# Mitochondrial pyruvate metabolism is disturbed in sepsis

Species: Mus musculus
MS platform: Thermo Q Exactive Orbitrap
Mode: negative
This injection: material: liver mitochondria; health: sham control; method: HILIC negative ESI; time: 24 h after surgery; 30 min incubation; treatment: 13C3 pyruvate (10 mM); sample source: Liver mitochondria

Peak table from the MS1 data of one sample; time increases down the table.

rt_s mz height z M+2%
1496 556.360 5.2e5 - -
1496 329.206 9.5e5 - -
1498 339.299 4.3e6 - -
1498 341.206 6.6e5 - -
1499 220.097 6.1e5 - -
1500 228.159 1.3e7 1 -
1500 375.276 1.2e6 1 36
1500 340.302 9.2e5 - -
1500 94.980 7.9e5 - -
1501 268.154 4.5e6 - -
1501 509.359 1.8e6 1 -
1501 306.133 5.3e5 - -
1501 407.253 4.6e5 - -
1502 347.231 1.4e6 1 -
1504 255.178 7.0e5 - -
1505 269.157 6.3e5 - -
1505 321.180 5.9e5 - -
1506 143.107 6.1e6 1 -
1506 211.153 2.3e6 - -
1506 253.167 5.0e5 - -
1507 255.170 4.7e5 - -
1508 254.175 4.6e6 - -
1508 354.190 2.6e6 - -
1508 282.198 5.6e5 - -
1508 225.149 4.9e5 - -
1508 187.133 5.1e5 - -
1509 318.182 8.2e5 - -
1509 413.264 6.7e5 - -
1509 522.354 5.0e5 - -
1510 252.196 1.5e6 - -
1510 352.156 6.5e5 - -
1510 239.176 5.2e5 - -
1510 355.193 5.2e5 - -
1511 296.204 8.4e5 - -
1511 153.092 6.4e5 - -
1512 128.071 7.0e5 - -
1513 280.154 9.8e5 - -
1514 284.185 2.6e6 1 -
1515 295.201 4.6e6 - -
1515 222.113 1.4e6 - -
1515 209.105 1.4e6 - -
1515 303.227 9.8e5 - -
1515 367.294 7.4e5 - -
1515 201.149 4.8e5 - -
1516 355.258 1.4e6 - -
1516 348.192 8.6e5 - -
1517 284.149 2.3e6 1 -
1518 296.185 9.0e6 - -
1518 241.191 9.8e5 - -
1519 625.442 8.4e5 1 -
1519 344.169 5.0e5 - -
1520 357.237 1.8e6 - -
1520 539.369 1.4e6 1 -
1520 207.150 1.0e6 - -
1520 252.159 1.9e6 - -
1520 301.211 1.0e6 - -
1520 328.247 5.6e5 - -
1520 372.200 5.4e5 - -
1522 303.191 2.5e6 1 -
1523 425.336 6.4e6 - -
1523 312.126 1.2e6 - -
1524 553.385 1.3e6 1 -
1524 242.166 4.8e5 - -
1525 481.327 1.2e6 1 -
1525 257.186 3.3e6 - -
1525 413.300 9.6e5 - -
1525 236.201 7.1e5 - -
1526 98.061 4.1e6 - -
1526 253.143 2.1e6 - -
1526 184.170 1.6e6 - -
1526 154.124 1.1e6 - -
1526 467.312 1.0e6 1 -
1526 272.149 7.0e5 - -
1527 580.469 5.8e5 - -
1527 484.338 5.1e5 - -
1527 264.243 4.8e5 - -
1527 498.353 8.0e5 - -
1527 209.154 6.8e5 - -
1528 426.340 1.7e6 - -
1531 343.258 5.1e6 - -
1531 525.390 1.9e6 1 -
1531 343.229 1.6e6 - -
1531 371.253 1.3e6 - -
1531 523.374 1.2e6 1 -
1531 355.294 5.0e5 - -
1531 344.242 1.1e7 - -
1531 142.123 5.7e6 - -
1531 198.149 2.7e6 1 -
1531 171.150 1.9e6 - -
1531 285.225 1.9e6 - -
1531 317.206 1.5e6 - -
1531 342.190 7.6e5 - -
1532 283.237 2.1e6 1 -
1532 325.211 1.1e6 - -
1532 284.131 8.4e5 - -
1532 350.231 7.9e5 - -
1532 258.189 5.0e5 - -
1533 511.374 1.3e6 - -
1533 320.198 9.5e5 - -
1534 233.117 2.1e6 1 -
1534 260.164 5.9e5 - -
1535 213.149 7.5e5 - -
1536 345.245 2.0e6 - -
1536 284.221 1.0e7 - -
1536 143.127 5.2e5 - -
1537 342.299 6.6e6 1 -
1537 283.102 2.3e6 - -
1537 339.226 1.7e6 1 -
1538 514.284 1.1e7 1 4
1538 337.284 2.1e6 1 -
1538 397.305 1.1e6 - -
1542 282.170 2.6e6 1 -
1543 328.283 4.4e6 - -
1543 226.180 1.5e6 1 -
1543 183.139 1.3e6 - -
1544 193.123 5.2e5 - -
1545 214.144 2.4e6 1 -
1545 227.128 1.9e6 - -
1545 201.149 1.3e6 - -
1545 196.170 6.0e5 - -
1546 363.226 7.3e5 - -
1546 329.287 9.2e5 - -
1546 338.195 8.5e5 - -
1547 337.211 8.2e5 - -
1547 318.226 9.2e5 - -
1547 220.133 5.2e5 - -
1548 385.305 3.5e6 - -
1548 327.227 1.8e6 1 -
1548 267.206 7.6e5 - -
1549 243.159 1.1e6 - -
1550 242.175 1.3e7 1 2
1550 286.201 1.8e6 - -
1550 415.316 5.8e5 - -
1550 196.134 2.2e6 - -
1550 100.077 1.1e6 - -
1551 359.253 1.5e6 1 -
1552 357.310 6.6e5 - -
1553 264.196 2.3e6 1 -
1553 308.185 1.4e6 - -
1553 324.179 6.9e5 - -
1553 262.143 5.5e5 - -
1553 298.273 1.1e6 - -
1554 310.200 8.2e6 1 -
1554 102.056 2.2e6 - -
1554 223.133 7.7e5 - -
1554 445.185 6.5e5 - -
1554 224.027 4.9e5 - -
1554 192.139 8.9e5 - -
1554 176.909 8.2e5 - -
1554 171.122 6.2e5 - -
1555 368.206 5.2e5 - -
1555 325.200 5.0e5 - -
1555 240.058 1.4e6 - -
1556 411.321 6.8e5 - -
1556 174.908 5.8e5 - -
1557 329.242 2.0e6 1 -
1558 241.056 1.0e6 - -
1558 240.062 6.6e5 - -
1558 335.208 5.3e5 - -
1558 484.374 5.1e5 - -
1559 223.028 3.2e6 - -
1559 186.149 1.7e6 - -
1559 173.909 5.6e5 - -
1560 239.059 9.9e6 - -
1560 291.170 6.5e5 - -
1561 334.248 3.4e6 - -
1561 316.211 1.1e6 - -
1561 170.910 5.2e5 - -
1561 292.190 1.6e6 1 -
1563 314.232 8.5e5 - -
1563 322.200 7.2e5 - -
1564 335.251 6.9e5 - -
1566 383.289 5.8e5 - -
1567 354.226 7.4e6 1 -
1567 207.138 7.9e5 - -
1567 99.008 6.9e5 - -
1568 187.133 7.4e5 - -
1568 386.308 9.0e5 - -
1570 155.108 1.5e6 - -
1570 237.136 5.0e5 - -
1570 335.232 6.1e5 - -
1571 211.133 8.1e6 1 -
1571 255.178 4.6e5 - -
1573 239.066 1.1e6 - -
1573 326.195 2.2e6 - -
1573 167.144 5.9e5 - -
1574 140.108 2.2e6 - -
1574 365.242 1.9e6 1 -
1574 395.253 1.1e6 - -
1574 267.214 7.5e5 - -
1575 221.154 8.8e5 - -
1575 220.146 4.8e5 - -
1576 293.174 1.4e7 1 -
1576 327.235 1.6e6 - -
1576 279.206 1.5e6 - -
1576 368.315 6.0e5 - -
1576 296.131 5.3e5 - -
1577 236.104 1.3e6 - -
1577 225.132 4.9e5 - -
1577 383.253 4.8e6 1 -
1577 323.232 3.1e6 1 -
1578 224.128 3.3e6 - -
1579 194.154 8.1e5 - -
1579 315.190 7.1e5 - -
1580 264.159 6.7e5 - -
1580 326.231 8.2e6 - -
1580 250.180 1.1e6 - -
1580 547.327 4.5e5 - -
1581 416.020 1.6e6 - -
1581 381.237 6.1e5 - -
1581 236.128 3.8e6 1 -
1581 227.176 1.6e6 - -
1581 309.169 1.4e6 1 -
1581 250.144 1.1e6 - -
1581 363.226 1.1e6 - -
1581 191.107 5.7e5 - -
1581 351.226 5.1e5 - -
1582 427.353 4.7e5 - -
1585 297.216 1.9e6 - -
1585 183.186 1.6e6 - -
1586 325.247 5.7e5 - -
1587 344.261 1.1e6 - -
1587 239.164 6.0e5 - -
1587 239.128 3.9e6 - -
1588 113.022 2.6e6 - -
1588 254.211 5.9e5 - -
1589 413.336 1.1e6 - -
1589 371.253 6.5e6 1 -
1589 343.258 6.0e6 - -
1589 427.280 4.4e6 1 -
1589 311.232 1.4e6 - -
1589 388.316 7.2e5 - -
1589 453.368 6.8e5 - -
1589 240.196 5.8e5 - -
1589 315.227 5.3e5 - -
1589 167.107 5.2e5 - -
1590 240.131 5.5e5 - -
1590 321.253 5.4e5 - -
1590 334.200 4.7e5 - -
1591 299.232 1.7e6 - -
1591 341.214 1.2e6 - -
1591 368.151 1.0e6 - -
1591 319.214 4.8e5 - -
1591 370.167 4.6e5 - -
1591 306.169 2.2e6 1 -
1591 370.221 1.0e6 - -
1591 238.180 9.0e5 - -
1591 99.006 8.1e5 - -
1591 407.253 5.1e5 - -
1592 195.138 8.7e5 - -
1592 379.331 6.9e5 - -
1592 414.368 5.6e5 - -
1592 246.980 4.9e5 - -
1592 396.310 4.8e5 - -
1592 509.359 2.4e6 1 -
1592 359.289 4.5e5 - -
1593 318.182 3.5e6 1 34
1593 253.167 8.0e5 - -
1593 234.149 7.3e5 - -
1593 373.232 6.7e5 - -
1593 455.275 4.6e5 - -
1593 100.933 1.4e7 - -
1593 199.145 6.4e6 1 -
1593 269.186 5.4e6 - -
1593 328.211 4.4e6 1 -
1593 308.146 1.6e6 - -
1593 181.009 1.3e6 - -
1593 236.165 8.9e5 - -
1593 185.043 6.8e5 - -
1593 277.027 6.7e5 - -
1593 366.226 6.5e5 - -
1593 259.180 4.7e5 - -
1593 413.264 4.6e5 - -
1594 223.019 1.1e7 1 -
1594 127.001 4.8e6 - -
1594 263.011 2.3e6 - -
1594 278.175 2.1e6 - -
1594 216.160 1.5e6 - -
1594 345.013 1.2e6 - -
1594 325.200 9.5e5 - -
1594 251.050 7.4e5 - -
1594 313.248 6.9e5 - -
1594 241.191 6.7e5 - -
1594 291.006 6.5e5 - -
1594 238.217 6.4e5 - -
1594 347.231 4.9e5 - -
1595 305.021 4.7e6 1 -
1595 169.048 2.5e6 - -
1595 387.024 1.2e6 - -
1595 209.004 9.6e5 - -
1596 329.206 8.0e5 - -
1596 169.012 7.0e5 - -
1596 391.258 4.9e5 - -
1596 276.159 8.3e6 - -
1596 320.221 9.1e5 - -
1596 380.253 8.3e5 - -
1596 350.270 6.6e5 - -
1596 316.166 6.0e5 - -
1596 636.458 5.7e5 - -
1597 697.537 2.7e6 - -
1597 270.189 8.5e5 - -
1597 702.516 7.9e5 1 -
1597 384.240 5.8e5 - -
1597 435.246 5.5e5 - -
1598 316.247 1.4e6 - -
1598 277.162 1.4e6 - -
1598 398.253 6.0e5 - -
1599 629.464 9.6e5 - -
1599 631.480 4.7e5 - -
1600 698.540 1.3e6 - -
1600 595.505 4.6e5 - -
1600 256.227 7.8e5 - -
1600 480.216 5.7e5 - -
1600 498.288 5.6e5 - -
1601 328.222 1.0e6 - -
1601 355.258 4.0e6 1 -
1601 300.216 2.5e6 - -
1601 575.417 1.4e6 - -
1601 227.164 1.3e6 - -
1601 373.268 1.1e6 - -
1602 306.206 5.3e6 - -
1602 208.134 2.8e6 - -
1602 128.108 2.2e6 - -
1602 183.027 5.0e5 - -
1603 356.242 6.7e5 - -
1603 282.198 6.6e5 - -
1603 266.211 5.1e6 - -
1603 256.191 2.4e6 - -
1603 394.292 5.5e5 - -
1604 307.209 9.7e5 - -
1604 576.421 4.7e5 - -
1604 222.149 1.8e6 - -
1604 259.136 7.5e5 - -
1605 212.165 1.2e7 1 -
1605 299.204 1.1e6 - -
1605 267.215 9.0e5 - -
1606 356.205 2.3e6 - -
1607 312.289 1.3e7 1 -
1607 358.221 2.6e6 1 -
1607 380.242 5.5e5 - -
1607 319.195 4.6e5 - -
1608 200.165 1.8e6 - -
1608 327.235 1.4e6 - -
1608 317.198 1.4e6 - -
1608 302.187 6.9e5 - -
1608 342.299 4.3e6 1 -
1609 409.269 1.0e6 - -
1610 281.222 1.2e7 1 -
1610 326.231 8.3e6 - -
1610 260.185 9.1e5 - -
1610 423.321 6.2e5 - -
1610 357.209 4.8e5 - -
1611 115.076 1.5e6 - -
1611 295.237 1.3e6 1 -
1611 324.216 1.2e6 - -
1611 379.222 5.5e5 - -
1611 224.165 7.1e6 1 -
1611 334.177 6.2e5 - -
1611 271.201 4.9e5 - -
1612 407.278 6.7e6 1 -
1612 453.284 5.2e5 - -
1612 815.564 4.6e5 - -
1613 489.282 1.0e6 1 -
1613 352.210 5.0e5 - -
1614 357.273 1.1e6 - -
1615 268.190 1.2e7 1 -
1615 372.237 1.4e6 1 -
1615 293.185 1.3e6 - -
1615 313.211 1.8e6 - -
1616 157.123 1.2e7 1 -
1616 125.097 1.5e6 - -
1616 290.196 1.7e6 - -
1616 265.180 1.2e6 - -
1617 275.185 1.3e6 - -
1617 439.353 9.4e5 - -
1617 716.531 7.5e5 1 -
1619 414.303 5.7e5 - -
1619 775.545 5.3e5 - -
1619 650.474 1.2e6 1 -
1620 449.262 3.5e6 1 -
1620 467.184 1.5e6 1 -
1620 666.469 6.1e5 - -
1620 309.216 4.0e6 1 -
1620 735.525 3.2e6 - -
1620 677.484 1.3e6 1 -
1621 757.507 8.1e5 1 -
1621 463.247 5.1e5 - -
1621 368.256 1.1e6 - -
1621 367.270 1.1e6 - -
1621 663.468 5.0e5 - -
1622 128.107 2.0e6 - -
1622 736.529 1.3e6 - -
1623 280.178 5.0e5 - -
1623 707.567 8.3e5 1 -
1623 367.268 6.3e5 - -
1623 717.515 4.9e5 - -
1624 245.186 2.3e6 - -
1624 169.123 8.9e5 - -
1624 430.254 6.1e5 - -
1624 367.273 5.0e5 - -
